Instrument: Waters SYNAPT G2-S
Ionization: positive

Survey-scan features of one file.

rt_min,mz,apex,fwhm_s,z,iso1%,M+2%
17.45,731.133,5.4e2,32,1,62,-
17.47,143.030,3.8e3,153,-,-,-
17.50,382.997,3.2e3,94,-,-,-
17.50,285.042,3.1e3,99,-,-,-
17.50,165.050,7.3e2,71,-,-,-
17.52,525.005,6.4e2,21,-,-,-
17.52,362.370,6.1e2,7,-,-,-
17.53,384.995,1.2e3,80,1,32,-
17.53,244.020,6.6e2,47,-,-,-
17.55,834.236,5.1e2,63,-,-,-
17.58,400.972,7.2e2,44,-,-,-
17.60,242.984,3.5e3,133,-,-,-
17.60,436.940,8.6e2,53,-,-,-
17.62,832.236,6.5e2,12,-,-,-
17.64,404.989,9.3e2,43,-,-,-
17.65,710.203,6.0e2,50,-,-,-
17.65,685.207,5.7e2,8,-,-,-
17.67,340.987,7.6e2,51,-,-,-
17.69,760.214,7.0e2,7,-,-,-
17.77,240.986,2.2e4,142,1,18,-
17.78,102.968,6.3e2,138,-,-,-
17.87,525.008,6.2e2,37,-,-,-
17.87,244.979,5.9e2,48,-,-,-
17.89,383.998,1.4e3,71,-,-,-
17.89,420.965,1.0e3,67,-,-,-
17.89,540.985,7.9e2,83,-,-,-
17.89,541.988,5.2e2,13,1,39,-
17.89,436.947,5.0e2,7,1,29,59
17.90,398.974,2.8e3,132,-,-,-
17.92,496.952,7.5e2,88,-,-,-
17.94,198.976,1.4e3,131,-,-,-
17.94,480.975,1.1e3,79,-,-,-
17.94,257.967,9.1e2,28,-,-,-
17.96,323.987,5.5e2,10,-,-,-
17.97,429.239,5.4e2,13,-,-,-
17.99,399.976,8.7e2,40,-,-,-
18.04,258.997,9.1e2,76,-,-,-
18.05,140.001,3.6e3,213,-,-,-
18.09,556.962,5.6e2,73,-,-,-
18.14,550.624,5.0e2,9,-,-,-
18.17,143.037,5.5e2,13,-,-,-
18.19,685.203,6.7e2,6,-,-,-
18.22,751.236,4.9e2,12,-,-,-
18.24,301.019,1.1e3,78,-,-,-
18.26,324.987,5.3e2,34,-,-,-
18.28,256.964,1.3e4,188,-,-,-
18.28,247.003,5.1e2,10,-,-,-
18.36,356.964,5.2e2,96,-,-,-
18.37,338.966,2.1e3,149,1,13,8
18.39,459.474,6.8e2,11,-,-,-
18.42,362.368,7.1e2,66,-,-,-
18.44,759.224,6.4e2,9,-,-,-
18.49,832.237,7.4e2,87,1,35,-
18.57,159.007,1.3e3,133,-,-,-
18.59,414.952,1.4e3,104,-,-,-
18.59,759.218,1.0e3,26,-,-,-
18.62,758.218,1.3e3,67,-,-,-
18.62,262.980,6.9e2,37,-,-,-
18.64,322.989,3.0e3,145,-,-,-
18.64,833.238,5.9e2,55,1,85,-
18.64,340.986,5.2e2,24,-,-,-
18.66,308.013,7.0e2,80,-,-,-
18.66,180.977,5.7e2,40,-,-,-
18.66,182.999,5.4e2,9,-,-,-
18.68,158.012,1.1e3,130,-,-,-
18.69,260.956,7.4e2,55,-,-,-
18.71,685.208,8.5e2,5,-,-,-
18.74,214.953,1.1e3,99,-,-,-
18.80,301.019,1.1e3,46,-,-,-
18.81,686.203,5.5e2,33,-,-,-
18.81,324.987,5.2e2,37,-,-,-
18.84,268.299,5.4e2,14,-,-,-
18.84,111.092,4.9e2,15,-,-,-
18.89,496.953,6.4e2,56,-,-,-
18.94,323.990,7.4e2,74,-,-,-
19.00,285.042,1.7e3,67,-,-,-
19.01,104.992,5.9e2,49,-,-,-
19.14,834.234,5.6e2,17,-,-,-
19.23,685.198,9.2e2,21,-,-,-
19.41,759.212,7.3e2,7,-,-,-
19.53,833.245,6.7e2,11,-,-,-
19.62,760.220,6.9e2,12,1,57,-
19.65,686.198,7.1e2,67,-,-,-
19.66,257.967,7.5e2,49,-,-,-
19.68,710.209,5.9e2,4,-,-,-
19.78,550.625,5.1e2,26,-,-,-
19.80,684.200,1.4e3,79,-,-,-
19.87,759.215,8.1e2,14,-,-,-
20.00,832.235,8.0e2,18,-,-,-
20.02,833.238,7.0e2,47,-,-,-
20.07,710.203,7.3e2,23,-,-,-
20.09,143.037,5.3e2,17,-,-,-
20.10,214.955,5.2e2,10,-,-,-
20.12,101.008,1.0e3,72,-,-,-
20.12,686.204,5.0e2,20,1,57,-
20.14,362.368,7.2e2,94,-,-,-
20.14,550.629,5.2e2,16,-,-,-
20.16,610.177,5.2e2,22,-,-,-
20.16,480.974,5.1e2,24,-,-,-
20.16,693.177,5.1e2,21,-,-,-
20.20,420.967,5.6e2,20,-,-,-
20.29,420.971,5.1e2,8,1,16,-
20.56,832.238,7.8e2,45,-,-,-
20.57,711.208,5.0e2,8,-,-,-
20.61,515.538,7.2e2,7,-,-,-
20.86,834.230,5.0e2,6,1,50,-
20.88,684.200,1.3e3,97,-,-,-
20.99,832.238,8.0e2,24,-,-,-
21.01,751.234,6.6e2,11,-,-,-
21.04,301.020,5.7e2,10,-,-,-
21.09,268.299,5.5e2,56,-,-,-
21.13,752.233,5.2e2,20,-,-,-
21.14,610.182,6.1e2,23,-,-,-
21.20,198.976,5.3e2,30,-,-,-
21.26,101.008,7.7e2,39,-,-,-
21.31,550.625,5.1e2,23,-,-,-
21.38,198.977,5.2e2,15,-,-,-
21.43,834.237,6.6e2,46,1,42,-
21.48,487.501,5.2e2,10,-,-,-
21.72,686.199,7.0e2,61,-,-,-
21.88,758.228,6.3e2,14,-,-,-
21.93,834.238,6.0e2,8,-,-,-
21.95,362.366,6.8e2,11,-,-,-
21.97,832.238,7.6e2,36,-,-,-
22.04,226.010,8.1e2,29,-,-,-
22.13,759.212,5.0e2,7,-,-,-
22.20,833.244,5.0e2,5,-,-,-
22.25,751.236,6.5e2,7,1,54,-
22.33,242.985,9.2e2,26,-,-,-
22.35,710.211,6.1e2,7,-,-,-
22.40,101.008,8.8e2,61,-,-,-
22.44,833.236,6.0e2,43,-,-,-
22.49,760.219,8.5e2,15,-,-,-
22.54,833.242,5.8e2,27,1,70,57
22.56,226.010,7.2e2,36,-,-,-
22.56,610.181,5.4e2,16,1,59,-
22.60,832.238,7.8e2,25,-,-,-
22.62,550.627,5.4e2,7,-,-,-
22.87,711.208,5.0e2,11,1,19,-
22.90,610.186,5.2e2,5,-,-,-
23.16,751.230,1.0e3,35,1,22,14
23.16,610.182,6.6e2,72,-,-,-
23.19,486.504,8.6e2,8,-,-,-
23.28,832.240,7.1e2,30,-,-,-
23.33,227.007,6.8e2,26,-,-,-
23.38,833.238,6.1e2,39,-,-,-
23.44,686.199,7.4e2,23,-,-,-
23.48,550.630,5.0e2,12,-,-,-
23.51,684.207,9.3e2,3,-,-,-
23.55,834.234,7.2e2,9,-,-,-
23.61,760.218,9.9e2,29,-,-,-
23.65,487.505,6.0e2,31,-,-,-
23.68,515.532,5.4e2,8,1,47,-
23.76,751.224,7.1e2,13,-,-,-
23.85,832.238,7.0e2,36,-,-,-
24.15,686.199,6.2e2,28,-,-,-
24.25,752.233,5.7e2,16,-,-,-
24.39,227.006,5.8e2,15,-,-,-
24.64,362.370,6.8e2,12,-,-,-
24.79,833.232,5.1e2,5,-,-,-
